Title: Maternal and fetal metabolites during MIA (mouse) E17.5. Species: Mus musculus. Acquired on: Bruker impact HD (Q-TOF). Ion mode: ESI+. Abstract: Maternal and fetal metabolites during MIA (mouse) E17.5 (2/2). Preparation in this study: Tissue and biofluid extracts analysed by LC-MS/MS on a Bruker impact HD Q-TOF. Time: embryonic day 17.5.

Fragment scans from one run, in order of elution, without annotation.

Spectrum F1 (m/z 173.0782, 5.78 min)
- BIG PEAKS (above 50% of base peak): 173.079
- MID-SIZE PEAKS (15-50%): 149.935
- SMALL PEAKS (below 15%): 84.044	90.901	130.062	133.965	149.919	167.953

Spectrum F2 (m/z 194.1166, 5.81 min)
- BIG PEAKS (above 50% of base peak): 194.116
- MID-SIZE PEAKS (15-50%): 135.042	176.971
- SMALL PEAKS (below 15%): 79.019	83.020	125.969	130.996	131.067	133.083	133.982	135.004	140.027	149.012	152.939	164.981	168.943	171.033

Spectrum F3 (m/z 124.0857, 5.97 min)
- BIG PEAKS (above 50% of base peak): 124.088
- SMALL PEAKS (below 15%): 84.045	84.960	91.009	113.965	115.963

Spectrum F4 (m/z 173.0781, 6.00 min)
- BIG PEAKS (above 50% of base peak): 173.077
- SMALL PEAKS (below 15%): 90.968	120.939	130.933	131.923	131.999	137.933	140.033	144.005	149.938	151.941	152.055

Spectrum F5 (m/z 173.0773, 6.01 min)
- BIG PEAKS (above 50% of base peak): 173.077
- MID-SIZE PEAKS (15-50%): 131.935	136.060
- SMALL PEAKS (below 15%): 130.061	131.063	133.914	148.946	167.951

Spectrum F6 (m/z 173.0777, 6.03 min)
- BIG PEAKS (above 50% of base peak): 173.076
- MID-SIZE PEAKS (15-50%): 149.939	150.013
- SMALL PEAKS (below 15%): 85.063	119.027	130.069	132.062	132.888	151.937

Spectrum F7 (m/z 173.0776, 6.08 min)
- BIG PEAKS (above 50% of base peak): 173.079
- MID-SIZE PEAKS (15-50%): 131.930	149.941	150.018
- SMALL PEAKS (below 15%): 90.897	130.997	141.013	151.933	166.951	167.952

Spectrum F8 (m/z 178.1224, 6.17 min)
- BIG PEAKS (above 50% of base peak): 178.121
- SMALL PEAKS (below 15%): 91.057	92.056	119.050	135.926	151.095	153.932	153.965	154.940	155.972	171.945	171.996

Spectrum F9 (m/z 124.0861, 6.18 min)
- BIG PEAKS (above 50% of base peak): 124.085
- MID-SIZE PEAKS (15-50%): 100.032	113.964
- SMALL PEAKS (below 15%): 84.961	115.961	120.974

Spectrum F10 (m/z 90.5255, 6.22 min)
- BIG PEAKS (above 50% of base peak): 88.022
- MID-SIZE PEAKS (15-50%): 79.019
- SMALL PEAKS (below 15%): 88.062	88.163	88.444

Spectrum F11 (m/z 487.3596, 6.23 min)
- BIG PEAKS (above 50% of base peak): 487.364
- SMALL PEAKS (below 15%): 80.948	125.031	161.125	216.896	236.148	236.925	287.045	296.895	296.945	302.036	306.186	310.912	326.913	342.987	352.079	357.960	358.872	361.425	370.845	374.898	417.796	428.905	443.908	447.245	467.239	470.728	485.313

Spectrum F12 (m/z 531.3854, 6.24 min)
- BIG PEAKS (above 50% of base peak): 531.386
- SMALL PEAKS (below 15%): 125.028	127.972	132.987	180.014	285.219	303.878	332.109	332.961	334.935	335.007	369.036	384.845	404.931	428.858	428.893	436.933	441.232	453.006	470.794	486.904	488.964	490.988	509.073	511.855	513.299	513.722	516.608

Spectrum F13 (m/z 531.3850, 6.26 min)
- BIG PEAKS (above 50% of base peak): 531.390
- SMALL PEAKS (below 15%): 129.051	148.859	159.006	167.008	168.985	178.970	186.090	249.004	322.272	326.978	330.852	335.841	354.922	379.056	384.932	394.240	397.059	417.246	418.895	440.997	460.947	464.795	465.730	483.159	490.905	498.118	508.861

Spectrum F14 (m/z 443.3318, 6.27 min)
- BIG PEAKS (above 50% of base peak): 443.332
- SMALL PEAKS (below 15%): 121.101	149.135	154.087	170.954	180.020	203.174	240.909	246.923	250.886	266.959	274.815	301.009	312.760	317.035	320.000	324.733	327.108	337.203	368.880	372.896	400.892	402.996	404.907	427.078	436.034	440.867	441.323

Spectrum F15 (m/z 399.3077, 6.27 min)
- BIG PEAKS (above 50% of base peak): 399.306
- SMALL PEAKS (below 15%): 127.033	166.072	168.033	177.016	275.830	295.874	295.906	298.954	311.267	326.780	328.860	338.940	339.146	340.079	344.025	353.957	363.941	389.056	397.247

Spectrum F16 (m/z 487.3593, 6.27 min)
- BIG PEAKS (above 50% of base peak): 487.361
- MID-SIZE PEAKS (15-50%): 250.890
- SMALL PEAKS (below 15%): 210.867	248.790	324.963	337.755	386.931	393.880	400.017	408.843	415.375	417.212	421.752	424.350	425.041	432.428	443.510	451.493	453.770	476.079	485.372

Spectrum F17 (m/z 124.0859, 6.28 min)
- BIG PEAKS (above 50% of base peak): 124.087
- MID-SIZE PEAKS (15-50%): 113.971

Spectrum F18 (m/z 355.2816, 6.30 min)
- BIG PEAKS (above 50% of base peak): 355.280
- MID-SIZE PEAKS (15-50%): 331.299
- SMALL PEAKS (below 15%): 85.047	101.038	115.035	117.072	117.099	131.088	144.990	147.084	152.948	197.229	216.873	223.980	224.907	238.902	244.882	266.974	268.936	286.058	314.291	328.818	331.231	334.222	336.961	337.215	341.945	353.279

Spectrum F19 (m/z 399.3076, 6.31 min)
- BIG PEAKS (above 50% of base peak): 399.308
- SMALL PEAKS (below 15%): 84.961	135.044	149.011	159.972	193.011	194.980	244.900	269.051	298.954	310.308	318.835	335.226	341.949	357.220	357.371	370.238	388.242	395.266	397.322

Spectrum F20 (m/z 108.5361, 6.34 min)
- BIG PEAKS (above 50% of base peak): 86.999	96.008	98.019
- MID-SIZE PEAKS (15-50%): 90.902

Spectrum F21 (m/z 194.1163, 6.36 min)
- BIG PEAKS (above 50% of base peak): 194.120
- SMALL PEAKS (below 15%): 107.051	151.950	152.938	153.073	162.006	170.966	171.998

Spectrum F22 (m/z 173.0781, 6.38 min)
- BIG PEAKS (above 50% of base peak): 173.077
- MID-SIZE PEAKS (15-50%): 149.940
- SMALL PEAKS (below 15%): 90.902	130.933	131.025	131.923	150.012	150.897	155.976

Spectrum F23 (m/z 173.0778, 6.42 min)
- BIG PEAKS (above 50% of base peak): 173.077
- MID-SIZE PEAKS (15-50%): 131.929
- SMALL PEAKS (below 15%): 74.932	82.068	130.060	143.995	149.937	150.016	151.930

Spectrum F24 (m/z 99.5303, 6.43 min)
- BIG PEAKS (above 50% of base peak): 87.003	97.029
- MID-SIZE PEAKS (15-50%): 96.008	97.006

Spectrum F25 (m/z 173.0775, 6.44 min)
- BIG PEAKS (above 50% of base peak): 173.079
- SMALL PEAKS (below 15%): 90.957	125.930	130.060	131.031	131.927	132.028	133.080	149.936	150.010	150.938

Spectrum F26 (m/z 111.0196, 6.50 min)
- BIG PEAKS (above 50% of base peak): 87.003	96.009
- MID-SIZE PEAKS (15-50%): 87.998	90.009	97.008	97.028	98.012	99.012	100.010	107.021	108.011
- SMALL PEAKS (below 15%): 90.942	91.009	96.977	105.011

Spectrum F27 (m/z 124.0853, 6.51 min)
- BIG PEAKS (above 50% of base peak): 124.085
- SMALL PEAKS (below 15%): 89.021	109.039	113.966	115.962	116.972

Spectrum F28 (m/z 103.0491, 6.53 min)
- BIG PEAKS (above 50% of base peak): 88.022	97.027
- MID-SIZE PEAKS (15-50%): 79.018
- SMALL PEAKS (below 15%): 91.030	97.005	100.037	103.051

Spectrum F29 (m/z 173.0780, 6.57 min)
- BIG PEAKS (above 50% of base peak): 173.076
- MID-SIZE PEAKS (15-50%): 133.006
- SMALL PEAKS (below 15%): 130.061	130.962	131.029	131.931	149.939	150.015	160.013	166.953

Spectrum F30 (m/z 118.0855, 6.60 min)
- BIG PEAKS (above 50% of base peak): 118.083
- SMALL PEAKS (below 15%): 116.967	117.096

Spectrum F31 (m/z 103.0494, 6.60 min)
- BIG PEAKS (above 50% of base peak): 88.023
- MID-SIZE PEAKS (15-50%): 79.018	97.027
- SMALL PEAKS (below 15%): 98.030	100.030	101.029	103.047

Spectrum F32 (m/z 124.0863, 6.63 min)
- BIG PEAKS (above 50% of base peak): 124.085
- MID-SIZE PEAKS (15-50%): 118.958
- SMALL PEAKS (below 15%): 88.024	100.032	113.960	114.963	119.885

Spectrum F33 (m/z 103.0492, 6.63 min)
- BIG PEAKS (above 50% of base peak): 88.023	97.029
- MID-SIZE PEAKS (15-50%): 79.017	100.035
- SMALL PEAKS (below 15%): 103.049

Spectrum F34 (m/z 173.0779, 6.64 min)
- BIG PEAKS (above 50% of base peak): 173.079
- MID-SIZE PEAKS (15-50%): 130.060	149.939
- SMALL PEAKS (below 15%): 90.888	131.926

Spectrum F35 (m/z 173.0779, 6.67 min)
- BIG PEAKS (above 50% of base peak): 173.078
- SMALL PEAKS (below 15%): 131.929	133.969	149.924	149.948	153.956	163.012	171.086

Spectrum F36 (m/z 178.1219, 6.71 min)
- BIG PEAKS (above 50% of base peak): 178.121
- MID-SIZE PEAKS (15-50%): 149.012
- SMALL PEAKS (below 15%): 98.975	101.003	119.046	137.079	159.014	166.987	167.018

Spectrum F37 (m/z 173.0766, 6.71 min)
- BIG PEAKS (above 50% of base peak): 173.076
- SMALL PEAKS (below 15%): 107.951	113.097	128.927	131.930	149.038	149.937	149.959	153.952	165.993	166.953

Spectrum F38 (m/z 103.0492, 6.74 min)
- BIG PEAKS (above 50% of base peak): 88.022	97.028
- MID-SIZE PEAKS (15-50%): 79.019	103.050
- SMALL PEAKS (below 15%): 84.059

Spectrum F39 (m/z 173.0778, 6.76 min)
- BIG PEAKS (above 50% of base peak): 173.077
- SMALL PEAKS (below 15%): 131.080	149.940	160.949	167.951

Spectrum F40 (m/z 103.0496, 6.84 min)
- BIG PEAKS (above 50% of base peak): 88.023
- MID-SIZE PEAKS (15-50%): 79.019	97.028
- SMALL PEAKS (below 15%): 91.028	100.026	101.030	103.051

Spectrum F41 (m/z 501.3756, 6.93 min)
- BIG PEAKS (above 50% of base peak): 501.376
- SMALL PEAKS (below 15%): 162.922	168.026	195.030	214.871	218.933	228.924	270.875	300.909	305.161	330.368	389.272	391.936	401.230	405.269	412.490	418.851	432.836	439.927	454.067	457.991	458.966	462.785	463.177	465.508	480.070	482.986

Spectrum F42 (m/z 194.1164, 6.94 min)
- BIG PEAKS (above 50% of base peak): 194.115
- MID-SIZE PEAKS (15-50%): 135.045
- SMALL PEAKS (below 15%): 107.959	172.951	181.202	190.047

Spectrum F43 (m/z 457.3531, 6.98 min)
- BIG PEAKS (above 50% of base peak): 457.350
- SMALL PEAKS (below 15%): 137.129	148.918	194.939	222.880	237.970	240.889	254.930	258.958	267.840	271.120	272.044	275.073	340.926	372.905	373.200	380.027	390.039	391.043	396.991	414.785	418.879	431.898	436.975	453.986	454.809

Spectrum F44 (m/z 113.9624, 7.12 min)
- BIG PEAKS (above 50% of base peak): 99.005	111.013
- MID-SIZE PEAKS (15-50%): 90.948	99.022	100.026	103.007
- SMALL PEAKS (below 15%): 83.975	89.987	94.041	106.016	112.141

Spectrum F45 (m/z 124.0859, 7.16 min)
- BIG PEAKS (above 50% of base peak): 124.087
- SMALL PEAKS (below 15%): 82.947	84.962	88.025	109.035	113.960	115.960	118.042

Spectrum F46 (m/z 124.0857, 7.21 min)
- BIG PEAKS (above 50% of base peak): 124.086
- SMALL PEAKS (below 15%): 83.060	84.948	115.952

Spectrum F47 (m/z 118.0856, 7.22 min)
- BIG PEAKS (above 50% of base peak): 118.084
- SMALL PEAKS (below 15%): 90.886	111.966	112.951

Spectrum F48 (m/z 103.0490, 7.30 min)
- BIG PEAKS (above 50% of base peak): 88.022	97.029
- MID-SIZE PEAKS (15-50%): 79.018
- SMALL PEAKS (below 15%): 79.040

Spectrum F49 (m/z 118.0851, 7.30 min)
- BIG PEAKS (above 50% of base peak): 118.085
- SMALL PEAKS (below 15%): 116.973	117.026	117.945	117.957

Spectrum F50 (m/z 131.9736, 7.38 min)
- BIG PEAKS (above 50% of base peak): 100.016	111.020	120.025
- MID-SIZE PEAKS (15-50%): 86.092	97.009	98.985	107.027	110.014	118.965	131.975

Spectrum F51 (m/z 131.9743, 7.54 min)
- BIG PEAKS (above 50% of base peak): 97.011	98.017	112.018	120.026	121.030	121.961
- MID-SIZE PEAKS (15-50%): 86.094	107.009
